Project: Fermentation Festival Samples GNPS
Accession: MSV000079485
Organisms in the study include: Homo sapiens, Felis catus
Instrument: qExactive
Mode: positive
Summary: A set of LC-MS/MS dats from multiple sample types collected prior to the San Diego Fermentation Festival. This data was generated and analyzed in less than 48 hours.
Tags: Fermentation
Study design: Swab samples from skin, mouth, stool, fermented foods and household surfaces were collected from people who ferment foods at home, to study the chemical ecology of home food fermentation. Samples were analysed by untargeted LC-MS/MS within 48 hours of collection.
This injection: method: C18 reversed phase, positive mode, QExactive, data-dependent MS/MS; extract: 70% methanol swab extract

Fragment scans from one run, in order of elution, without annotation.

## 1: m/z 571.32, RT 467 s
247.086 [45] 275.081 [8] 291.076 [100] 525.310 [8] 535.294 [7] 553.306 [37]

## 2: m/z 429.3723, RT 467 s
107.086 [3] 109.101 [5] 111.117 [2] 121.101 [3] 123.117 [3] 135.117 [5] 137.132 [2] 145.101 [3] 147.117 [4] 149.132 [3] 157.101 [3] 159.117 [5] 163.112 [2] 163.148 [3] 173.132 [3] 175.112 [8] 177.127 [2] 187.148 [2] 253.194 [3] 393.351 [13] 411.362 [24] 429.372 [100]

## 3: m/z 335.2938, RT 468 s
107.086 [15] 109.101 [100] 121.101 [19] 123.117 [79] 131.085 [9] 133.101 [12] 135.117 [18] 137.132 [34] 147.117 [13] 149.132 [11] 151.148 [11] 159.117 [11] 161.132 [14] 163.148 [10] 165.128 [9] 173.132 [18] 187.148 [15] 223.169 [8] 243.210 [26] 261.221 [27] 279.232 [49] 335.294 [9]

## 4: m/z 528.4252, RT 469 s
101.060 [14] 109.101 [6] 121.101 [5] 129.055 [11] 139.075 [4] 145.101 [4] 149.096 [20] 163.112 [18] 167.107 [49] 181.122 [6] 191.106 [31] 209.117 [100] 227.127 [6] 493.387 [7]

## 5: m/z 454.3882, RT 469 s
154.122 [6] 155.107 [9] 196.133 [13] 406.367 [15] 418.367 [10] 436.378 [100]

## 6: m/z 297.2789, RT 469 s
107.086 [51] 109.101 [44] 111.081 [27] 111.117 [41] 121.101 [84] 123.117 [27] 125.096 [21] 125.133 [11] 135.117 [100] 137.132 [18] 139.112 [18] 149.132 [74] 151.148 [15] 153.127 [12] 163.148 [40] 167.143 [10] 177.164 [26] 181.158 [7] 191.179 [13] 233.226 [75] 247.242 [14] 251.236 [43]

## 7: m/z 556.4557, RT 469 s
108.082 [4] 111.081 [14] 136.076 [18] 137.059 [28] 142.086 [34] 153.091 [16] 154.086 [100] 155.070 [8] 172.097 [58] 190.107 [19] 538.445 [26] 556.456 [18]

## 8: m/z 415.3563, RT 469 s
105.070 [23] 107.086 [100] 109.101 [35] 111.117 [18] 119.086 [19] 121.101 [32] 123.117 [25] 133.101 [30] 135.117 [38] 145.101 [19] 147.117 [32] 149.133 [26] 159.117 [21] 161.132 [22] 163.148 [22] 175.112 [30] 239.179 [19] 257.190 [22] 369.352 [37] 379.336 [31] 397.345 [63] 415.357 [39]

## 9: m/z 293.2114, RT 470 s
107.086 [4] 133.101 [6] 149.096 [5] 151.112 [100] 159.117 [5] 163.112 [9] 177.127 [10] 223.132 [8] 275.199 [7] 293.211 [15]

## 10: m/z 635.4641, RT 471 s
195.099 [4] 211.094 [100] 617.451 [11] 635.463 [92]

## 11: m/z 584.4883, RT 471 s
109.102 [8] 119.086 [4] 135.117 [8] 137.096 [4] 138.091 [6] 149.096 [4] 151.112 [57] 156.102 [5] 159.116 [5] 163.112 [17] 165.128 [5] 177.127 [10] 223.133 [14] 227.127 [17] 275.200 [20] 293.211 [100] 341.305 [13]

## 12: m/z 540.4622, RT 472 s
110.097 [13] 111.081 [4] 120.081 [9] 121.065 [15] 126.091 [22] 138.091 [100] 139.075 [22] 156.102 [79] 174.112 [31] 384.381 [4] 504.440 [7] 522.451 [53] 540.464 [34]

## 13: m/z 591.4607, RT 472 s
235.130 [11] 307.190 [4] 317.211 [5] 335.219 [52] 411.363 [4] 591.461 [100]

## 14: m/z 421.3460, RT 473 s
109.101 [6] 121.101 [8] 159.117 [7] 173.132 [24] 175.148 [11] 191.179 [7] 199.148 [6] 217.158 [100] 403.334 [6] 421.348 [8]

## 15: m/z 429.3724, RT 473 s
105.070 [10] 107.086 [11] 109.101 [19] 111.117 [9] 121.101 [14] 123.117 [11] 133.101 [11] 135.117 [12] 145.101 [13] 147.117 [15] 149.132 [13] 157.101 [17] 159.117 [21] 161.132 [11] 175.112 [18] 229.159 [9] 253.195 [16] 271.205 [10] 383.367 [10] 393.351 [44] 411.362 [52] 429.372 [100]

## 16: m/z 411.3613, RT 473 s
107.086 [22] 109.101 [35] 119.086 [16] 121.101 [23] 123.117 [21] 131.086 [17] 133.101 [25] 135.117 [22] 145.101 [34] 147.117 [31] 149.132 [19] 157.101 [44] 159.117 [47] 161.132 [21] 171.117 [21] 173.132 [24] 175.112 [44] 185.132 [18] 239.179 [21] 253.195 [23] 393.351 [84] 411.362 [100]

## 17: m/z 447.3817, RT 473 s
105.070 [12] 107.086 [11] 109.102 [18] 111.117 [13] 121.101 [13] 123.117 [13] 131.085 [10] 133.101 [14] 135.117 [14] 145.101 [18] 147.117 [20] 157.101 [33] 159.117 [35] 171.117 [13] 173.132 [21] 175.111 [14] 185.132 [12] 187.148 [10] 239.180 [11] 253.195 [16] 393.351 [100] 411.362 [40]

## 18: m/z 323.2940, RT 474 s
105.070 [19] 107.086 [26] 109.101 [59] 111.117 [46] 119.086 [38] 121.101 [40] 123.117 [40] 133.101 [54] 135.117 [36] 137.096 [16] 137.133 [21] 147.117 [49] 149.132 [37] 161.132 [41] 163.148 [38] 165.127 [19] 175.148 [37] 179.143 [18] 179.179 [17] 189.164 [23] 245.226 [100] 263.236 [58]

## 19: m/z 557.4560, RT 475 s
105.070 [33] 107.086 [81] 109.101 [55] 117.070 [11] 119.086 [35] 121.101 [100] 123.117 [29] 131.086 [20] 133.101 [46] 135.117 [69] 137.133 [13] 145.101 [17] 147.117 [32] 149.096 [9] 149.132 [41] 159.117 [18] 161.132 [18] 163.148 [11] 173.132 [13] 175.148 [12] 277.216 [14] 447.346 [9]

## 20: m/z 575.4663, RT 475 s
105.070 [26] 107.086 [71] 109.101 [61] 119.086 [30] 121.101 [96] 123.117 [28] 125.096 [17] 131.085 [18] 133.101 [47] 135.117 [100] 139.111 [24] 147.117 [34] 149.132 [60] 151.112 [14] 159.117 [25] 161.133 [18] 163.148 [19] 173.132 [19] 187.148 [16] 259.205 [30] 277.216 [78] 319.188 [33]

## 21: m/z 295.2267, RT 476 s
105.070 [22] 107.086 [44] 109.101 [48] 111.081 [28] 119.086 [30] 121.101 [46] 125.096 [64] 133.101 [29] 135.117 [30] 137.096 [23] 139.112 [20] 147.117 [27] 149.133 [18] 151.112 [57] 161.132 [26] 165.127 [19] 175.111 [10] 189.112 [18] 249.221 [10] 259.205 [20] 277.216 [100] 295.225 [34]

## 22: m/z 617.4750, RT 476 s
195.099 [18] 235.130 [4] 317.207 [4] 319.226 [3] 333.167 [22] 335.219 [58] 337.233 [4] 617.477 [100]

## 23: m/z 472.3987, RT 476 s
109.101 [16] 111.117 [10] 113.060 [5] 115.076 [9] 123.117 [8] 125.060 [100] 143.070 [70] 295.300 [4]

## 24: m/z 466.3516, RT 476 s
105.034 [13] 125.096 [4] 149.060 [94] 163.075 [9] 261.221 [5] 269.247 [8] 283.263 [100]

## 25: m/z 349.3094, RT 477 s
107.086 [15] 109.101 [100] 119.086 [12] 121.101 [22] 123.117 [79] 131.085 [12] 133.101 [14] 135.117 [21] 137.132 [36] 145.101 [12] 147.117 [17] 149.132 [14] 151.148 [14] 159.117 [13] 161.132 [16] 163.148 [12] 173.132 [20] 187.148 [14] 243.211 [38] 261.221 [37] 279.232 [31] 349.310 [17]

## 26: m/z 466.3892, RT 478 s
101.060 [5] 105.034 [14] 105.070 [15] 107.086 [15] 109.101 [10] 119.086 [10] 121.101 [10] 125.096 [22] 133.101 [29] 135.117 [12] 147.116 [16] 149.060 [90] 149.132 [12] 157.101 [10] 159.117 [9] 163.075 [9] 173.132 [9] 175.112 [17] 193.122 [12] 261.220 [19] 269.248 [10] 283.263 [100]

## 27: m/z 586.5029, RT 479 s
107.086 [12] 109.101 [47] 111.081 [11] 119.086 [15] 121.101 [22] 123.117 [11] 133.101 [10] 135.117 [14] 137.096 [16] 139.112 [14] 147.117 [13] 149.132 [14] 151.112 [10] 155.107 [23] 161.132 [13] 173.117 [38] 231.211 [10] 241.195 [12] 249.220 [21] 259.205 [13] 277.216 [100] 295.227 [53]

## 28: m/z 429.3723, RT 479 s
109.101 [30] 111.117 [23] 119.086 [21] 121.101 [23] 123.081 [20] 123.117 [22] 133.101 [21] 135.117 [22] 145.101 [25] 147.117 [24] 157.101 [25] 159.117 [34] 171.117 [21] 175.112 [40] 185.132 [22] 229.159 [27] 253.194 [21] 271.205 [27] 357.314 [27] 393.351 [45] 411.361 [100] 429.372 [27]

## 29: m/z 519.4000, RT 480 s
235.130 [100] 319.224 [12] 519.402 [45]

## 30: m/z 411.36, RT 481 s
107.086 [9] 109.065 [9] 109.102 [16] 119.086 [7] 121.101 [10] 123.117 [9] 133.101 [11] 135.117 [11] 145.101 [8] 147.117 [12] 149.133 [8] 157.101 [13] 159.117 [13] 161.132 [9] 163.148 [7] 171.116 [9] 173.133 [8] 175.112 [11] 185.132 [8] 253.194 [9] 393.352 [24] 411.362 [100]

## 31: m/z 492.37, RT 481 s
105.034 [10] 147.117 [5] 149.060 [100] 307.110 [11] 309.279 [83] 363.171 [31] 451.355 [11] 492.371 [9]

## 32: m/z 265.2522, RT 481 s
107.086 [28] 109.101 [41] 111.081 [12] 111.117 [25] 121.101 [62] 123.117 [19] 125.096 [7] 125.132 [6] 135.117 [69] 137.132 [11] 139.111 [4] 149.132 [40] 151.148 [9] 163.148 [21] 165.164 [12] 177.164 [13] 191.179 [8] 247.242 [71] 265.252 [100]

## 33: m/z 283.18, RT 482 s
107.086 [4] 109.102 [5] 113.964 [11] 135.117 [10] 208.883 [22] 213.888 [29] 218.868 [18] 224.879 [11] 226.896 [4] 231.900 [100] 236.878 [58] 241.884 [20] 247.894 [4] 249.910 [10] 259.894 [21]

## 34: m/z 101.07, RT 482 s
101.071 [100] 101.079 [24] 101.108 [4] 101.116 [2]

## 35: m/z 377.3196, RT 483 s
105.070 [13] 107.086 [13] 109.101 [12] 121.101 [14] 133.101 [13] 143.086 [14] 145.101 [20] 147.117 [18] 157.101 [100] 159.117 [71] 169.101 [13] 171.117 [14] 183.117 [15] 185.133 [12] 197.133 [20] 199.148 [15] 209.132 [16] 211.148 [14] 251.179 [59] 252.187 [34] 253.195 [11] 377.321 [66]

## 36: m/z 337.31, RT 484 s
105.070 [17] 107.086 [24] 109.101 [49] 111.117 [53] 119.086 [31] 121.101 [35] 123.117 [29] 125.132 [16] 133.101 [48] 135.117 [30] 147.117 [44] 149.132 [36] 151.112 [22] 161.132 [45] 163.148 [28] 165.127 [24] 175.148 [36] 179.143 [21] 189.163 [25] 193.158 [17] 245.226 [100] 263.236 [64]

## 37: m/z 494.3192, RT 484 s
253.042 [37] 309.105 [87] 365.167 [100] 421.230 [5]

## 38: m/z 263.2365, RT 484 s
105.070 [14] 107.086 [17] 109.101 [57] 111.081 [6] 119.086 [23] 121.101 [27] 123.117 [29] 133.101 [36] 135.117 [22] 137.132 [14] 147.117 [26] 149.132 [22] 151.148 [10] 161.132 [27] 163.148 [17] 165.163 [17] 175.148 [21] 179.179 [11] 189.164 [11] 203.179 [7] 245.226 [93] 263.237 [100]

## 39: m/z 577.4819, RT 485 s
107.086 [24] 109.101 [56] 119.086 [9] 121.101 [40] 123.117 [35] 131.086 [11] 133.101 [17] 135.117 [32] 137.132 [26] 139.112 [23] 147.117 [16] 149.096 [10] 149.132 [20] 151.148 [9] 159.117 [10] 161.132 [13] 163.148 [9] 173.132 [17] 209.153 [11] 243.210 [12] 261.221 [30] 279.232 [100]

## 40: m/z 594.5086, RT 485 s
107.086 [8] 109.101 [23] 121.101 [16] 123.117 [17] 131.086 [4] 133.101 [6] 135.117 [11] 137.132 [14] 139.112 [10] 147.117 [6] 149.096 [5] 149.132 [9] 151.148 [6] 159.117 [6] 161.132 [7] 163.148 [5] 173.132 [9] 195.138 [5] 209.153 [7] 243.210 [9] 261.221 [21] 279.232 [100]

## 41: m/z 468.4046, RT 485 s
101.060 [7] 107.086 [9] 119.086 [5] 121.065 [15] 121.101 [7] 133.101 [13] 135.117 [55] 139.075 [6] 149.132 [41] 159.117 [29] 177.127 [100] 195.138 [36]

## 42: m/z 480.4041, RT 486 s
105.070 [16] 107.086 [35] 109.101 [43] 119.086 [23] 121.101 [100] 123.117 [23] 131.085 [20] 133.101 [25] 135.117 [53] 139.112 [78] 145.101 [26] 147.117 [30] 149.132 [39] 159.117 [30] 161.132 [27] 163.148 [22] 173.132 [24] 187.148 [18] 243.210 [24] 261.221 [97] 399.325 [25] 417.335 [22]

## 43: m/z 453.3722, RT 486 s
107.086 [11] 109.101 [38] 121.101 [12] 123.117 [40] 135.117 [13] 137.132 [100] 149.132 [14] 173.132 [13] 175.148 [18] 179.179 [12] 187.148 [16] 189.164 [12] 199.148 [12] 201.163 [21] 203.179 [32] 213.163 [26] 215.179 [28] 241.195 [17] 243.210 [33] 255.210 [19] 269.226 [13] 393.351 [50]

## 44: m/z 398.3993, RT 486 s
109.101 [17] 111.117 [8] 380.388 [39] 381.372 [100] 398.396 [16]

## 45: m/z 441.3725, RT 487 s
107.086 [36] 109.101 [70] 111.044 [16] 119.086 [20] 121.101 [65] 123.117 [50] 133.101 [38] 135.117 [48] 137.132 [36] 147.117 [26] 149.132 [27] 161.132 [23] 163.148 [21] 175.148 [27] 189.164 [20] 217.194 [18] 231.210 [24] 245.226 [40] 257.226 [28] 271.242 [34] 303.231 [24] 441.372 [100]

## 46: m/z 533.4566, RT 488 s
105.070 [30] 107.086 [100] 109.101 [57] 117.070 [20] 119.086 [27] 121.101 [97] 123.080 [8] 123.117 [19] 131.085 [7] 133.101 [50] 135.117 [93] 145.101 [15] 147.116 [28] 149.133 [59] 157.101 [7] 159.117 [18] 161.132 [17] 171.117 [19] 175.148 [17] 185.133 [8] 277.216 [23] 377.301 [7]

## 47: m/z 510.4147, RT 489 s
101.060 [17] 107.086 [25] 109.101 [8] 113.060 [4] 121.101 [18] 131.085 [23] 133.101 [16] 145.101 [24] 147.080 [4] 149.096 [45] 163.112 [27] 167.106 [22] 173.096 [5] 191.106 [64] 209.117 [100] 227.200 [16] 469.369 [7]

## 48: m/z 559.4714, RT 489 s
105.070 [22] 107.086 [52] 109.101 [100] 119.085 [24] 121.101 [61] 123.117 [60] 131.085 [20] 133.101 [32] 135.117 [56] 137.132 [39] 145.101 [16] 147.117 [25] 149.096 [14] 149.132 [38] 151.148 [16] 159.117 [22] 161.133 [15] 163.112 [13] 163.147 [15] 173.132 [28] 187.148 [13] 279.230 [21]

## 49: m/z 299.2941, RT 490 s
101.060 [11] 103.076 [56] 109.101 [15] 111.081 [5] 117.091 [16] 121.101 [11] 125.096 [5] 131.107 [5] 135.117 [13] 139.111 [4] 145.121 [5] 149.132 [5] 153.127 [9] 159.138 [5] 163.148 [9] 173.153 [8] 187.169 [4] 257.247 [18] 271.263 [100] 289.275 [8]

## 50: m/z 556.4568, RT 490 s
101.060 [12] 109.102 [6] 121.101 [6] 129.055 [11] 145.101 [6] 149.096 [19] 163.111 [17] 167.106 [54] 171.138 [4] 173.096 [6] 179.106 [4] 181.122 [7] 191.106 [36] 209.117 [100] 227.127 [7] 521.417 [8]

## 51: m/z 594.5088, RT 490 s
107.086 [37] 109.102 [60] 119.086 [24] 121.101 [46] 123.117 [35] 125.096 [29] 133.101 [17] 135.117 [48] 137.132 [32] 145.101 [17] 147.116 [23] 149.133 [27] 151.148 [14] 153.127 [17] 159.117 [14] 161.132 [17] 173.117 [25] 173.132 [24] 243.210 [13] 261.221 [37] 277.216 [48] 279.232 [100]

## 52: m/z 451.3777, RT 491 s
107.086 [44] 109.101 [67] 119.086 [19] 121.101 [42] 123.117 [40] 125.096 [100] 133.101 [31] 135.117 [29] 137.133 [16] 139.112 [17] 143.107 [13] 147.117 [24] 149.132 [28] 151.148 [13] 161.132 [29] 163.148 [26] 171.138 [13] 175.148 [21] 245.226 [39] 261.221 [15] 263.237 [41] 387.326 [15]

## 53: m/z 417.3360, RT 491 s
109.101 [4] 137.060 [11] 151.075 [11] 153.055 [100] 179.070 [13] 193.086 [22]

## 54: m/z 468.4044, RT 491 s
107.086 [24] 109.101 [50] 119.086 [14] 121.101 [30] 123.117 [32] 125.096 [100] 133.101 [22] 135.117 [18] 137.132 [14] 139.111 [15] 143.106 [13] 147.117 [20] 149.132 [20] 161.132 [20] 163.148 [17] 171.138 [18] 175.148 [15] 245.226 [40] 261.221 [14] 263.237 [43] 387.325 [21] 405.336 [20]

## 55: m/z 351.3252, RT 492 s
105.070 [16] 107.086 [20] 109.101 [43] 111.117 [40] 119.086 [27] 121.101 [30] 123.117 [30] 133.101 [39] 135.117 [31] 137.132 [14] 147.117 [42] 149.132 [31] 151.112 [18] 161.132 [36] 163.148 [25] 165.127 [19] 175.148 [31] 179.143 [16] 189.164 [22] 193.159 [14] 245.226 [100] 263.236 [62]

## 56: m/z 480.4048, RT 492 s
105.070 [9] 107.086 [17] 111.044 [100] 121.101 [6] 133.101 [34] 139.075 [9] 161.096 [52] 173.021 [17] 177.091 [27] 179.106 [25] 399.361 [5] 403.357 [6] 445.368 [13]

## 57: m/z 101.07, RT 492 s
101.035 [8] 101.071 [100] 101.079 [25] 101.108 [8] 101.115 [3]

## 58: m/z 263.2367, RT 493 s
105.070 [14] 107.086 [17] 109.101 [60] 113.096 [5] 119.086 [21] 121.101 [30] 123.117 [32] 133.101 [31] 135.117 [20] 137.133 [14] 147.117 [25] 149.133 [16] 151.148 [10] 161.132 [27] 163.148 [16] 165.164 [21] 175.148 [20] 179.179 [12] 189.163 [15] 217.194 [6] 245.226 [81] 263.236 [100]

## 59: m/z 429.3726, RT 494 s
149.096 [8] 163.112 [20] 165.091 [100] 175.112 [6] 177.091 [11] 191.106 [12] 205.122 [12] 219.138 [8] 429.373 [13]

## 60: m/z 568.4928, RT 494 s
109.102 [6] 110.097 [10] 111.081 [6] 120.081 [5] 121.065 [6] 126.091 [23] 135.117 [5] 138.091 [100] 139.075 [23] 151.112 [11] 156.102 [61] 174.113 [28] 183.101 [4] 277.216 [15] 550.483 [56] 568.496 [38]
